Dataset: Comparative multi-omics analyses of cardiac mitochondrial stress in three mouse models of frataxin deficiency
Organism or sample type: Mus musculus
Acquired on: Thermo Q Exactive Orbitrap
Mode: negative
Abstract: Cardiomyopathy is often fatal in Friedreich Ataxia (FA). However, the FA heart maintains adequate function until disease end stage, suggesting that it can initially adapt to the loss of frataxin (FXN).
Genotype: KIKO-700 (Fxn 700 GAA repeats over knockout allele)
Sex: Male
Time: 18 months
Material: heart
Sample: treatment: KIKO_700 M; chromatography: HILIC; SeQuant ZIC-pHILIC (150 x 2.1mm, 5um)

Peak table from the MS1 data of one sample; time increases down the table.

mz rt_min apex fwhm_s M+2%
168.078 8.35 7.0e4 12 -
198.075 8.35 3.6e4 12 -
228.009 8.35 3.1e4 11 -
299.092 8.35 3.0e4 9 -
256.995 8.35 2.6e4 11 -
253.093 8.35 2.6e4 15 -
164.994 8.35 2.1e4 12 -
313.114 8.35 2.1e4 11 -
208.061 8.35 2.1e4 6 -
149.010 8.35 1.7e4 15 -
239.140 8.35 1.6e4 20 -
132.982 8.37 4.6e4 29 -
89.007 8.37 3.7e4 11 -
256.067 8.37 2.7e4 14 -
300.009 8.37 1.9e4 7 -
134.895 8.40 9.2e4 75 -
138.031 8.40 4.3e4 15 -
154.025 8.40 3.6e4 17 -
274.061 8.40 2.9e4 10 -
258.083 8.40 2.7e4 11 -
139.023 8.40 1.7e4 35 -
201.113 8.40 1.6e4 15 -
253.031 8.42 8.7e4 66 -
364.087 8.42 4.1e4 12 -
109.008 8.42 2.6e4 10 -
157.062 8.42 2.0e4 7 -
116.076 8.42 1.7e4 6 -
356.964 8.42 1.5e4 12 -
185.118 8.42 1.4e4 15 -
367.061 8.44 2.5e4 5 -
272.045 8.44 2.2e4 9 -
343.037 8.44 1.9e4 31 -
318.061 8.44 1.8e4 14 -
195.041 8.44 1.6e4 12 -
217.083 8.46 9.8e4 11 -
345.080 8.46 3.6e4 10 -
431.586 8.46 2.5e4 29 -
177.967 8.46 2.2e4 24 -
218.103 8.46 1.6e4 7 -
429.050 8.46 1.5e4 20 -
174.019 8.46 1.3e4 10 -
149.988 8.48 4.5e4 96 -
383.983 8.48 2.6e4 20 -
101.981 8.48 1.5e4 9 -
83.014 8.48 1.5e4 14 -
125.047 8.48 1.5e4 17 -
354.048 8.48 1.4e4 6 -
115.023 8.48 1.3e4 25 -
159.041 8.48 1.3e4 12 -
179.014 8.48 1.2e4 15 -
391.021 8.50 3.5e4 136 -
309.015 8.50 2.7e4 17 -
204.030 8.50 1.9e4 37 -
185.045 8.50 1.4e4 12 -
244.985 8.50 1.3e4 11 -
154.993 8.50 1.3e4 21 -
152.002 8.52 1.3e5 17 -
206.974 8.52 2.5e4 17 -
128.018 8.52 1.6e4 45 -
192.103 8.52 1.2e4 17 -
89.004 8.54 1.1e5 7 -
301.980 8.54 6.3e4 20 -
152.023 8.54 4.8e4 24 -
108.020 8.54 2.3e4 26 -
361.989 8.54 2.0e4 20 -
304.955 8.54 1.8e4 11 -
211.082 8.54 1.8e4 15 -
175.025 8.54 1.6e4 9 -
237.091 8.54 1.6e4 9 -
197.045 8.54 1.3e4 24 -
210.038 8.56 9.2e4 12 -
169.017 8.56 5.0e4 15 -
222.952 8.56 5.0e4 20 -
128.039 8.56 4.5e4 4 -
128.030 8.56 3.9e4 16 -
288.999 8.56 3.2e4 10 -
368.027 8.56 2.4e4 9 -
163.051 8.56 1.8e4 36 -
146.011 8.56 1.6e4 17 -
225.927 8.56 1.5e4 10 -
277.144 8.56 1.4e4 15 -
111.028 8.56 1.4e4 12 -
128.074 8.56 1.3e4 14 -
213.013 8.58 1.2e5 11 -
374.992 8.58 5.5e4 30 -
286.024 8.58 4.3e4 12 -
270.047 8.58 3.5e4 9 -
302.051 8.58 2.4e4 9 -
185.994 8.58 2.4e4 12 -
320.062 8.58 2.1e4 16 -
149.036 8.58 1.8e4 82 -
284.267 8.58 1.8e4 17 -
280.068 8.58 1.7e4 14 -
359.014 8.60 7.1e4 30 -
89.034 8.60 5.5e4 15 -
94.990 8.60 5.0e4 284 -
128.030 8.60 2.5e4 12 -
228.084 8.60 2.3e4 32 -
237.008 8.60 2.1e4 25 -
377.966 8.60 1.9e4 16 -
263.117 8.60 1.9e4 15 -
116.043 8.60 1.6e4 81 -
149.946 8.60 1.5e4 35 -
292.030 8.60 1.3e4 9 -
213.124 8.62 6.0e4 12 -
150.001 8.62 5.3e4 34 -
128.040 8.62 3.5e4 31 -
181.025 8.62 2.1e4 79 -
217.014 8.62 1.8e4 77 -
285.026 8.62 1.7e4 26 -
177.048 8.62 1.7e4 10 -
293.038 8.62 1.6e4 11 -
160.040 8.62 1.6e4 42 -
127.997 8.62 1.5e4 6 -
352.050 8.62 1.3e4 7 -
204.000 8.64 7.4e4 21 -
151.019 8.64 2.6e4 15 -
129.032 8.64 1.8e4 22 -
292.041 8.64 1.7e4 7 -
225.994 8.64 1.7e4 21 -
202.072 8.64 1.6e4 24 -
325.041 8.64 1.5e4 11 -
91.031 8.64 1.4e4 9 -
152.071 8.64 1.2e4 19 -
220.996 8.67 5.4e4 74 -
286.003 8.67 3.6e4 20 -
219.007 8.67 2.8e4 83 -
284.030 8.67 2.2e4 30 -
195.933 8.67 1.9e4 22 -
144.038 8.67 1.3e4 16 -
144.981 8.67 1.3e4 7 -
147.963 8.67 1.2e4 11 -
148.970 8.69 2.1e4 17 -
109.008 8.69 2.1e4 11 -
146.013 8.69 1.9e4 32 -
236.992 8.69 1.9e4 25 -
125.900 8.69 1.7e4 9 -
179.014 8.69 1.6e4 19 -
243.062 8.69 1.4e4 41 -
216.088 8.69 1.3e4 16 -
109.034 8.69 1.3e4 35 -
89.046 8.71 1.1e5 10 -
195.044 8.71 4.0e4 14 -
178.978 8.71 2.8e4 39 -
258.984 8.71 1.5e4 15 -
205.025 8.73 1.6e4 44 -
197.057 8.73 1.5e4 29 -
101.981 8.73 1.5e4 17 -
165.055 8.73 1.3e4 19 -
186.002 8.75 1.6e4 9 -
241.035 8.75 1.2e4 16 -
94.972 8.77 9.7e4 283 -
155.010 8.77 6.2e4 10 -
305.097 8.77 2.1e4 9 -
206.046 8.77 1.3e4 7 -
325.039 8.77 1.2e4 6 -
127.001 8.79 9.8e4 21 -
202.987 8.79 5.2e4 55 -
149.989 8.79 4.1e4 82 -
132.038 8.79 1.4e4 30 -
110.044 8.79 1.2e4 15 -
220.110 8.81 2.1e4 10 -
171.041 8.81 1.9e4 45 -
376.129 8.81 1.6e4 14 -
206.103 8.83 1.3e5 12 -
381.224 8.83 1.1e5 11 -
542.329 8.83 5.0e4 10 -
99.045 8.83 3.6e4 26 -
187.109 8.83 3.4e4 9 -
300.143 8.83 2.4e4 16 -
540.349 8.83 2.1e4 10 -
125.900 8.83 2.0e4 7 -
177.048 8.83 1.9e4 17 -
119.025 8.83 1.8e4 11 -
125.047 8.83 1.2e4 12 -
183.027 8.85 6.3e4 15 -
378.108 8.85 6.1e4 21 -
250.129 8.85 4.7e4 15 -
187.072 8.85 3.8e4 16 -
177.032 8.85 2.9e4 129 -
187.010 8.85 2.6e4 69 -
141.011 8.85 2.6e4 85 -
144.103 8.85 2.5e4 14 -
228.009 8.85 2.0e4 15 -
357.180 8.85 2.0e4 10 -
249.109 8.85 1.9e4 14 -
544.308 8.85 1.9e4 9 -
154.037 8.85 1.6e4 14 -
166.026 8.85 1.5e4 16 -
208.061 8.85 1.4e4 5 -
112.055 8.85 1.3e4 11 -
100.012 8.85 1.2e4 33 -
109.000 8.87 3.2e4 93 -
379.245 8.87 2.2e4 11 -
225.055 8.87 2.1e4 12 -
153.055 8.87 1.4e4 37 -
127.034 8.87 1.4e4 38 -
125.044 8.87 1.3e4 10 -
152.012 8.87 1.2e4 5 -
208.986 8.89 1.3e5 16 -
142.998 8.89 1.0e5 22 -
226.012 8.89 5.0e4 15 -
209.030 8.89 3.5e4 25 -
147.049 8.89 3.4e4 16 -
182.013 8.89 2.5e4 15 -
109.008 8.89 2.5e4 22 -
171.077 8.89 2.5e4 21 -
220.130 8.89 2.4e4 11 -
175.025 8.89 2.3e4 15 -
180.033 8.89 2.1e4 11 -
172.025 8.89 2.0e4 38 -
217.119 8.89 1.4e4 5 -
192.103 8.89 1.3e4 32 -
89.003 8.91 7.5e4 9 -
198.071 8.91 6.5e4 15 -
169.098 8.91 5.0e4 15 -
259.013 8.91 4.5e4 20 -
210.983 8.91 3.8e4 17 -
201.088 8.91 2.0e4 10 -
185.057 8.91 1.6e4 22 -
204.124 8.91 1.4e4 10 -
144.981 8.91 1.3e4 9 -
127.076 8.91 1.2e4 11 -
302.122 8.93 1.2e5 19 -
362.131 8.93 4.8e4 19 -
138.031 8.93 4.3e4 29 -
130.014 8.93 2.7e4 108 -
208.119 8.93 1.9e4 7 -
243.036 8.93 1.6e4 17 -
83.014 8.93 1.5e4 20 -
72.009 8.93 1.4e4 22 -
181.050 8.93 1.3e4 41 -
191.046 8.93 1.3e4 44 -
190.036 8.95 5.7e4 25 -
341.171 8.95 5.0e4 10 -
343.187 8.95 3.9e4 9 -
265.030 8.95 2.8e4 19 -
460.111 8.95 2.6e4 20 -
201.113 8.95 2.5e4 19 -
423.175 8.95 2.5e4 9 -
161.010 8.95 2.1e4 38 -
109.009 8.95 1.9e4 7 -
281.107 8.95 1.8e4 5 -
278.077 8.95 1.8e4 20 -
173.057 8.95 1.7e4 24 -
185.045 8.95 1.4e4 17 -
200.056 8.95 1.4e4 10 -
168.989 8.95 1.2e4 32 -
115.023 8.95 1.2e4 9 -
198.090 8.98 3.1e4 9 -
308.115 8.98 2.7e4 6 -
248.095 8.98 2.4e4 6 -
341.016 8.98 1.6e4 17 -
384.112 8.98 1.4e4 11 -
209.024 8.98 1.4e4 11 -
215.033 9.00 9.5e4 15 -
98.967 9.00 8.1e4 21 -
124.999 9.00 6.2e4 32 -
207.044 9.00 3.0e4 16 -
327.129 9.00 2.8e4 14 -
248.130 9.00 2.3e4 7 -
113.989 9.00 1.6e4 73 -
133.041 9.00 1.5e4 50 -
198.077 9.00 1.3e4 14 -
262.069 9.02 9.7e4 14 -
249.126 9.02 9.2e4 9 -
196.025 9.02 2.2e4 26 -
168.041 9.02 1.9e4 93 -
192.990 9.02 1.8e4 72 -
85.004 9.02 1.7e4 26 -
192.023 9.02 1.6e4 26 -
270.102 9.04 1.1e5 105 -
272.054 9.04 4.3e4 10 -
338.056 9.04 3.5e4 14 -
322.078 9.04 2.5e4 10 -
344.072 9.04 2.5e4 11 -
218.999 9.04 2.0e4 52 -
242.052 9.04 1.7e4 14 -
203.067 9.04 1.5e4 9 -
125.900 9.04 1.3e4 14 -
97.041 9.04 1.2e4 14 -
158.040 9.06 1.1e5 26 -
166.072 9.06 9.1e4 17 -
112.988 9.06 4.3e4 36 -
420.059 9.06 2.6e4 12 -
119.039 9.06 2.1e4 63 -
177.048 9.06 1.7e4 36 -
246.057 9.06 1.7e4 12 -
299.073 9.06 1.6e4 7 -
162.056 9.06 1.6e4 93 -
157.050 9.08 1.2e5 22 -
359.014 9.08 8.2e4 33 -
138.023 9.08 5.7e4 15 -
237.124 9.08 4.9e4 27 -
456.995 9.08 4.0e4 25 -
154.026 9.08 3.8e4 73 -
172.958 9.08 3.5e4 50 -
135.945 9.08 3.2e4 60 -
238.025 9.08 2.5e4 9 -
343.037 9.08 2.0e4 38 -
111.045 9.08 1.6e4 64 -
257.019 9.08 1.6e4 11 -
163.061 9.10 2.5e4 87 -
88.012 9.10 2.2e4 103 -
145.087 9.10 2.1e4 109 -
137.967 9.10 1.6e4 52 -
232.046 9.10 1.2e4 9 -
381.009 9.12 8.8e4 46 -
168.836 9.12 6.5e4 15 -
172.830 9.12 4.8e4 12 -
256.996 9.12 3.4e4 39 -
188.905 9.12 2.4e4 22 -
174.829 9.12 2.1e4 12 -
232.082 9.12 1.8e4 21 -
234.976 9.12 1.6e4 58 -
170.833 9.14 1.0e5 14 -
223.020 9.14 9.6e4 50 -
374.992 9.14 7.0e4 26 -
118.969 9.14 5.5e4 52 -
132.982 9.14 4.3e4 50 -
92.928 9.14 4.0e4 17 -
181.085 9.14 3.7e4 14 -
94.925 9.14 2.6e4 16 -
340.987 9.14 1.6e4 37 -
139.023 9.14 1.6e4 12 -
180.151 9.14 1.6e4 16 -
132.038 9.14 1.4e4 10 -
338.998 9.14 1.4e4 11 -
177.982 9.14 1.3e4 6 -
163.999 9.14 1.3e4 25 -
125.991 9.16 3.8e4 14 -
173.082 9.16 3.7e4 105 -
463.012 9.16 3.6e4 46 -
523.020 9.16 2.4e4 45 -
79.957 9.16 1.7e4 14 -
106.981 9.16 1.6e4 19 -
278.088 9.16 1.4e4 7 -
119.025 9.16 1.3e4 21 -
113.061 9.18 3.7e4 31 -
184.947 9.18 1.9e4 14 -
147.066 9.18 1.5e4 17 -
175.072 9.18 1.4e4 10 -
136.991 9.18 1.3e4 44 -
441.018 9.20 4.5e4 38 -
182.950 9.20 4.4e4 16 -
109.008 9.20 2.5e4 28 -
124.987 9.20 2.2e4 7 -
128.040 9.20 1.8e4 35 -
146.063 9.20 1.7e4 27 -
181.050 9.20 1.6e4 6 -
211.883 9.20 1.5e4 9 -
176.056 9.20 1.3e4 12 -
145.041 9.20 1.2e4 13 -
119.947 9.22 1.1e5 38 -
209.969 9.22 1.0e5 18 -
176.981 9.22 7.0e4 39 -
194.955 9.22 4.0e4 46 -
121.944 9.22 3.8e4 38 -
178.978 9.22 3.4e4 38 -
317.018 9.22 2.4e4 12 -
168.005 9.22 1.8e4 31 -
123.045 9.22 1.8e4 81 -
202.072 9.22 1.7e4 57 -
211.036 9.22 1.6e4 31 -
144.981 9.22 1.5e4 14 -
201.088 9.22 1.4e4 9 -
93.009 9.22 1.4e4 62 -
127.998 9.22 1.2e4 5 -
206.994 9.24 4.7e4 18 -
159.077 9.24 3.0e4 29 -
282.981 9.24 2.6e4 14 -
258.984 9.24 2.5e4 47 -
250.081 9.24 1.7e4 9 -
153.055 9.24 1.4e4 9 -
156.001 9.24 1.4e4 10 -
192.958 9.26 1.2e5 50 -
167.035 9.26 4.9e4 33 -
219.992 9.26 1.9e4 20 -
172.025 9.26 1.7e4 15 -
125.044 9.26 1.5e4 36 -
108.996 9.29 2.1e4 19 -
157.025 9.29 1.9e4 87 -
183.041 9.29 1.3e4 20 -
173.093 9.31 7.9e4 14 -
145.062 9.31 4.0e4 18 -
334.970 9.31 1.8e4 8 -
127.076 9.31 1.7e4 27 -
538.997 9.31 1.6e4 34 -
260.981 9.31 1.5e4 18 -
191.010 9.31 1.2e4 9 -
239.040 9.33 8.1e4 18 -
132.030 9.33 7.3e4 22 -
365.031 9.33 5.2e4 46 -
274.962 9.33 4.4e4 45 -
89.003 9.33 4.4e4 29 -
417.571 9.33 3.5e4 45 -
193.013 9.33 2.6e4 19 -
76.012 9.33 2.4e4 83 -
315.026 9.33 2.1e4 15 -
158.034 9.33 1.7e4 15 -
